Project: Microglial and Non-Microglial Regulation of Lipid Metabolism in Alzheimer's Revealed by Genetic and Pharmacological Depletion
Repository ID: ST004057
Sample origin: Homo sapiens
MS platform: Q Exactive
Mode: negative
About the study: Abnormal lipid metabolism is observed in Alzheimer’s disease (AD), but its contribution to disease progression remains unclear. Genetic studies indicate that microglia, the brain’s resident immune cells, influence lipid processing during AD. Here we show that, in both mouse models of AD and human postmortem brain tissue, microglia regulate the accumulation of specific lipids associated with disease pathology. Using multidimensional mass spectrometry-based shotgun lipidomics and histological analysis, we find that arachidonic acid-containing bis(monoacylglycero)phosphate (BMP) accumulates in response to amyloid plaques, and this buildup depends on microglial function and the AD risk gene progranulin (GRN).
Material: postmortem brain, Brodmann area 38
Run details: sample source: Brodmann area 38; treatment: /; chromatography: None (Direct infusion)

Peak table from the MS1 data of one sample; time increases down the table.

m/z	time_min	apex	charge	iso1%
871.562	1.97	1.5e5	-	-
783.494	1.97	1.5e5	-	-
907.525	1.97	1.4e5	-	-
903.597	1.97	1.4e5	-	-
684.581	1.97	1.3e5	-	-
802.509	1.97	1.2e5	-	-
995.550	1.97	1.1e5	-	-
760.941	1.97	1.1e5	-	-
759.494	1.97	1.0e5	-	-
696.599	1.97	1.0e5	-	-
804.560	1.97	9.3e4	-	-
830.584	1.97	9.1e4	-	-
890.592	1.97	7.9e4	-	-
835.170	1.97	7.6e4	-	-
602.513	1.97	6.3e4	-	-
812.572	1.98	1.6e5	-	-
629.368	1.98	1.5e5	1	53
760.542	1.98	1.4e5	-	-
857.461	1.98	1.4e5	-	-
926.924	1.98	1.4e5	-	-
582.373	1.98	1.3e5	-	-
922.648	1.98	1.3e5	-	-
875.602	1.98	1.2e5	-	-
714.465	1.98	1.1e5	-	-
970.930	1.98	9.6e4	-	-
680.568	1.98	8.0e4	-	-
860.934	1.99	1.3e5	-	-
626.522	1.99	1.1e5	-	-
565.277	2.00	1.4e5	-	-
788.574	2.00	1.2e5	-	-
592.561	2.00	1.2e5	-	-
709.958	2.00	7.8e4	-	-
802.532	2.00	7.0e4	-	-
773.547	2.01	1.2e5	-	-
607.883	2.01	1.1e5	-	-
723.490	2.01	1.5e5	-	-
699.490	2.01	1.4e5	-	-
820.578	2.01	1.3e5	-	-
827.450	2.01	1.3e5	-	-
931.628	2.01	1.3e5	-	-
724.522	2.01	1.3e5	-	-
834.782	2.01	1.2e5	-	-
741.377	2.01	9.7e4	-	-
615.253	2.01	9.4e4	-	-
676.943	2.01	6.6e4	-	-
751.521	2.01	6.5e4	-	-
950.530	2.02	1.5e5	-	-
827.557	2.02	1.5e5	-	-
915.579	2.02	1.5e5	-	-
843.530	2.02	1.4e5	-	-
709.456	2.02	1.4e5	-	-
867.509	2.02	1.4e5	-	-
701.989	2.02	1.3e5	-	-
563.518	2.02	1.3e5	-	-
759.973	2.02	1.2e5	-	-
934.534	2.02	1.1e5	-	-
797.509	2.02	1.1e5	-	-
578.341	2.02	9.9e4	-	-
960.926	2.02	9.7e4	-	-
979.556	2.02	9.3e4	-	-
744.510	2.02	9.3e4	-	-
958.534	2.02	8.5e4	-	-
824.570	2.02	8.2e4	-	-
908.529	2.02	7.7e4	-	-
916.491	2.02	7.5e4	-	-
774.996	2.02	7.1e4	-	-
587.366	2.03	1.5e5	-	-
854.489	2.03	1.5e5	-	-
834.265	2.03	1.2e5	-	-
692.936	2.03	9.8e4	-	-
818.497	2.03	9.6e4	-	-
847.544	2.03	9.4e4	-	-
651.401	2.03	8.9e4	-	-
872.565	2.03	8.8e4	-	-
616.357	2.03	8.8e4	-	-
974.822	2.03	8.2e4	-	-
603.317	2.03	7.8e4	-	-
559.948	2.04	1.3e5	-	-
684.535	2.04	1.2e5	-	-
559.468	2.04	1.1e5	-	-
702.509	2.04	1.1e5	-	-
802.509	2.04	1.0e5	-	-
565.514	2.04	1.0e5	-	-
792.929	2.04	9.9e4	-	-
867.504	2.04	9.7e4	-	-
772.479	2.04	9.0e4	-	-
550.514	2.04	7.3e4	-	-
619.379	2.05	6.9e4	-	-
844.598	2.06	1.2e5	-	-
720.853	2.06	9.8e4	-	-
697.456	2.06	9.1e4	-	-
609.944	2.06	9.0e4	-	-
586.309	2.06	7.2e4	-	-
721.456	2.07	1.1e5	2	103
773.988	2.07	8.5e4	-	-
567.530	2.07	6.4e4	-	-
876.929	2.08	7.0e4	-	-
578.269	2.08	6.8e4	-	-
602.513	2.08	6.4e4	-	-
659.940	2.08	6.3e4	-	-
604.860	2.08	5.6e4	-	-
868.512	2.08	5.4e4	-	-
607.380	2.09	1.5e5	-	-
860.630	2.09	8.2e4	-	-
592.943	2.09	7.2e4	-	-
630.371	2.09	6.1e4	-	-
604.357	2.10	1.0e5	-	-
868.596	2.10	8.9e4	-	-
766.509	2.10	8.2e4	-	-
751.522	2.10	5.0e4	-	-
798.557	2.11	8.4e4	-	-
788.573	2.14	1.0e5	-	-
813.576	2.14	8.8e4	-	-
759.973	2.14	6.9e4	-	-
558.277	2.14	5.9e4	-	-
660.948	2.14	4.9e4	-	-
793.495	2.15	1.6e5	-	-
678.458	2.15	1.3e5	-	-
892.636	2.15	1.2e5	-	-
614.751	2.15	1.1e5	-	-
701.524	2.15	1.0e5	-	-
942.799	2.15	9.3e4	-	-
585.483	2.15	8.3e4	-	-
576.783	2.15	7.8e4	-	-
692.936	2.15	7.6e4	-	-
685.585	2.15	6.0e4	-	-
835.170	2.15	5.6e4	-	-
857.460	2.15	1.4e5	-	-
843.530	2.15	1.2e5	1	54
721.457	2.15	1.1e5	-	-
780.584	2.15	7.6e4	-	-
674.478	2.15	7.1e4	-	-
867.511	2.16	1.4e5	-	-
950.529	2.16	1.2e5	-	-
630.535	2.16	1.1e5	-	-
759.471	2.16	9.6e4	-	-
957.780	2.16	8.4e4	-	-
732.475	2.16	8.3e4	-	-
730.479	2.16	8.1e4	-	-
578.439	2.16	7.9e4	-	-
817.528	2.16	7.8e4	-	-
845.602	2.16	5.9e4	-	-
847.544	2.16	5.2e4	-	-
682.440	2.17	8.7e4	-	-
896.535	2.17	6.9e4	-	-
726.939	2.17	5.9e4	-	-
609.944	2.18	8.9e4	-	-
696.600	2.19	7.4e4	-	-
974.823	2.19	7.4e4	-	-
862.587	2.20	4.2e4	-	-
742.933	2.22	7.4e4	-	-
775.928	2.22	4.8e4	-	-
698.965	2.22	1.6e5	-	-
753.011	2.22	1.3e5	-	-
818.577	2.22	1.1e5	-	-
616.357	2.22	9.7e4	-	-
908.529	2.22	9.5e4	-	-
918.826	2.22	9.1e4	-	-
936.929	2.22	7.3e4	-	-
870.939	2.22	7.0e4	-	-
603.317	2.22	6.7e4	-	-
792.930	2.22	6.7e4	-	-
880.600	2.22	6.0e4	-	-
578.341	2.22	5.5e4	-	-
580.860	2.23	1.5e5	-	-
701.524	2.23	1.4e5	-	-
773.547	2.23	1.2e5	-	-
889.571	2.23	1.1e5	-	-
842.925	2.23	6.6e4	-	-
721.515	2.24	8.8e4	-	-
592.561	2.24	8.1e4	-	-
844.512	2.24	7.9e4	-	-
938.824	2.24	7.7e4	-	-
723.509	2.25	1.5e5	1	55
630.371	2.25	9.8e4	-	-
773.988	2.25	9.4e4	-	-
792.509	2.25	5.4e4	-	-
578.269	2.26	5.6e4	-	-
876.929	2.27	8.0e4	-	-
586.309	2.27	5.7e4	-	-
776.502	2.29	8.0e4	-	-
759.471	2.30	9.0e4	-	-
862.603	2.30	8.9e4	-	-
817.528	2.30	6.5e4	-	-
869.602	2.30	6.3e4	-	-
560.330	2.30	6.3e4	-	-
856.562	2.30	5.5e4	-	-
717.520	2.32	1.3e5	-	-
780.583	2.32	1.2e5	-	-
751.521	2.32	8.9e4	-	-
823.598	2.32	7.7e4	-	-
721.958	2.32	7.4e4	-	-
862.646	2.32	7.3e4	-	-
647.611	2.32	5.9e4	-	-
678.239	2.32	4.7e4	-	-
835.483	2.33	1.6e5	-	-
729.009	2.33	1.1e5	-	-
674.478	2.33	1.0e5	-	-
741.377	2.33	9.4e4	-	-
968.935	2.33	8.2e4	-	-
828.568	2.33	8.2e4	-	-
862.588	2.33	8.0e4	-	-
813.576	2.33	7.7e4	-	-
796.569	2.34	1.2e5	-	-
617.867	2.34	1.0e5	-	-
771.387	2.34	8.6e4	-	-
819.567	2.34	8.5e4	-	-
619.377	2.34	7.3e4	-	-
709.958	2.35	1.2e5	-	-
871.562	2.35	1.2e5	-	-
892.636	2.35	1.2e5	-	-
894.616	2.35	9.1e4	-	-
824.570	2.35	9.0e4	-	-
802.532	2.35	7.8e4	-	-
830.584	2.35	7.7e4	-	-
995.550	2.35	7.2e4	-	-
868.943	2.35	7.1e4	-	-
604.860	2.35	7.1e4	-	-
759.494	2.35	6.9e4	-	-
701.486	2.35	1.6e5	-	-
577.436	2.35	1.6e5	-	-
835.579	2.35	1.5e5	-	-
916.844	2.35	1.3e5	-	-
783.494	2.35	1.2e5	-	-
766.564	2.35	1.1e5	-	-
823.561	2.35	1.1e5	-	-
565.514	2.35	1.1e5	-	-
762.513	2.35	1.0e5	-	-
773.988	2.35	9.6e4	-	-
860.630	2.35	9.6e4	-	-
681.467	2.35	9.4e4	-	-
818.498	2.35	8.7e4	-	-
764.552	2.35	8.4e4	-	-
721.456	2.35	7.8e4	-	-
744.511	2.35	7.8e4	-	-
567.530	2.35	7.7e4	-	-
820.578	2.35	7.4e4	-	-
723.450	2.35	6.8e4	-	-
578.269	2.35	6.0e4	-	-
781.513	2.36	1.5e5	-	-
658.376	2.36	1.3e5	-	-
659.544	2.36	1.1e5	-	-
771.528	2.36	8.5e4	-	-
802.509	2.36	8.4e4	-	-
979.557	2.36	8.2e4	-	-
931.629	2.36	8.0e4	-	-
834.775	2.36	7.3e4	-	-
680.568	2.36	6.8e4	-	-
876.928	2.36	6.3e4	-	-
896.535	2.36	6.1e4	-	-
756.510	2.37	1.3e5	-	-
851.519	2.37	1.2e5	-	-
686.851	2.37	9.9e4	-	-
814.588	2.37	9.6e4	-	-
822.572	2.37	8.6e4	-	-
770.563	2.38	7.2e4	-	-
732.475	2.39	7.6e4	-	-
686.966	2.40	8.4e4	-	-
716.004	2.40	7.7e4	-	-
788.574	2.41	1.3e5	-	-
615.253	2.41	1.1e5	-	-
870.614	2.41	9.9e4	-	-
844.511	2.41	8.6e4	-	-
730.480	2.41	8.3e4	-	-
772.981	2.41	8.1e4	-	-
678.459	2.42	1.5e5	-	-
901.536	2.42	1.1e5	-	-
975.531	2.42	8.0e4	-	-
907.526	2.42	1.6e5	-	-
936.930	2.42	1.1e5	-	-
684.580	2.42	1.1e5	-	-
586.345	2.42	8.8e4	-	-
828.568	2.42	8.3e4	-	-
651.401	2.42	7.8e4	-	-
550.515	2.42	7.4e4	-	-
696.600	2.42	5.6e4	-	-
596.385	2.43	9.4e4	-	-
938.825	2.43	6.7e4	-	-
709.456	2.44	1.1e5	-	-
785.509	2.46	8.1e4	-	-
908.529	2.46	7.4e4	-	-
774.493	2.47	6.7e4	-	-
582.875	2.47	6.6e4	-	-
741.515	2.48	6.5e4	-	-
833.875	2.48	5.2e4	-	-
869.602	2.48	4.9e4	-	-
745.551	2.49	1.6e5	-	-
717.520	2.49	1.5e5	-	-
798.557	2.49	1.3e5	-	-
753.556	2.49	1.2e5	1	60
770.563	2.49	9.0e4	-	-
823.597	2.49	6.7e4	-	-
892.922	2.49	1.1e5	-	-
576.281	2.49	7.1e4	-	-
678.238	2.49	4.8e4	-	-
795.529	2.50	5.6e4	-	-
762.513	2.51	1.4e5	-	-
894.616	2.51	1.2e5	-	-
759.472	2.51	7.8e4	-	-
696.600	2.51	7.6e4	-	-
627.554	2.51	7.4e4	-	-
934.656	2.52	1.6e5	-	-
580.958	2.52	6.5e4	-	-
580.358	2.53	1.2e5	-	-
753.011	2.53	8.9e4	-	-
802.532	2.53	6.3e4	-	-
820.578	2.54	6.3e4	-	-
761.545	2.55	1.1e5	-	-
643.441	2.56	7.7e4	-	-
725.931	2.56	1.4e5	-	-
556.312	2.56	1.1e5	-	-
982.835	2.56	1.0e5	-	-
818.578	2.56	9.9e4	-	-
773.988	2.56	9.8e4	-	-
772.981	2.56	9.1e4	-	-
640.340	2.56	8.8e4	-	-
880.600	2.56	6.8e4	-	-
730.480	2.56	6.0e4	-	-
574.309	2.56	5.7e4	-	-
678.458	2.58	1.6e5	-	-
788.574	2.58	1.1e5	-	-
607.882	2.58	6.9e4	-	-
938.824	2.58	6.2e4	-	-
885.598	2.58	5.4e4	-	-
618.875	2.59	1.1e5	-	-
665.570	2.59	7.2e4	-	-
686.851	2.60	1.0e5	-	-
586.345	2.60	6.7e4	-	-
892.636	2.61	1.6e5	-	-
827.557	2.61	1.5e5	-	-
843.531	2.61	1.3e5	-	-
646.608	2.61	1.2e5	-	-
844.635	2.61	1.2e5	-	-
772.479	2.61	1.2e5	-	-
867.509	2.61	1.2e5	-	-
844.598	2.61	9.2e4	-	-
607.467	2.61	8.4e4	-	-
934.534	2.61	8.2e4	-	-
802.509	2.61	7.3e4	-	-
678.467	2.61	7.3e4	-	-
771.529	2.61	7.1e4	-	-
872.530	2.62	1.4e5	-	-
922.648	2.62	1.2e5	-	-
674.478	2.62	1.0e5	-	-
580.860	2.62	1.0e5	-	-
780.584	2.62	9.6e4	-	-
975.913	2.62	9.5e4	-	-
950.529	2.62	9.3e4	-	-
709.456	2.62	9.1e4	-	-
696.600	2.62	8.9e4	-	-
754.491	2.62	8.9e4	-	-
681.467	2.62	8.5e4	-	-
975.530	2.62	8.2e4	-	-
827.450	2.62	8.1e4	-	-
858.920	2.62	8.1e4	-	-
584.946	2.62	7.8e4	-	-
610.446	2.62	6.6e4	-	-
851.519	2.65	1.1e5	-	-
730.981	2.65	1.0e5	-	-
889.571	2.65	1.0e5	-	-
614.752	2.65	9.6e4	-	-
862.602	2.65	9.5e4	-	-
844.510	2.65	7.3e4	-	-
875.603	2.67	1.0e5	-	-
776.935	2.67	9.2e4	-	-
908.529	2.67	7.2e4	-	-
624.947	2.67	6.8e4	-	-
585.483	2.67	6.2e4	-	-
833.875	2.67	5.2e4	-	-
867.508	2.68	1.1e5	-	-
931.628	2.68	1.1e5	-	-
709.958	2.68	1.1e5	-	-
586.309	2.68	1.1e5	-	-
870.614	2.68	1.1e5	-	-
876.927	2.68	9.8e4	-	-
583.452	2.68	7.7e4	-	-
651.400	2.68	7.5e4	-	-
732.475	2.69	8.5e4	-	-
968.935	2.69	6.7e4	-	-
582.372	2.70	9.4e4	-	-
819.566	2.70	8.4e4	-	-
812.573	2.72	1.4e5	-	-
843.509	2.72	1.3e5	-	-
617.867	2.72	1.2e5	-	-
678.457	2.72	1.2e5	-	-
970.930	2.72	1.1e5	-	-
788.574	2.72	9.1e4	-	-
870.550	2.72	8.1e4	-	-
641.942	2.72	6.8e4	-	-
771.387	2.72	6.4e4	-	-
596.385	2.72	6.0e4	-	-
798.557	2.73	1.5e5	-	-
918.826	2.73	9.8e4	-	-
770.563	2.73	8.9e4	-	-
809.930	2.73	8.0e4	-	-
574.310	2.73	7.4e4	-	-
599.523	2.73	6.0e4	-	-
721.456	2.75	8.6e4	-	-
580.860	2.76	9.8e4	-	-
876.927	2.76	6.7e4	-	-
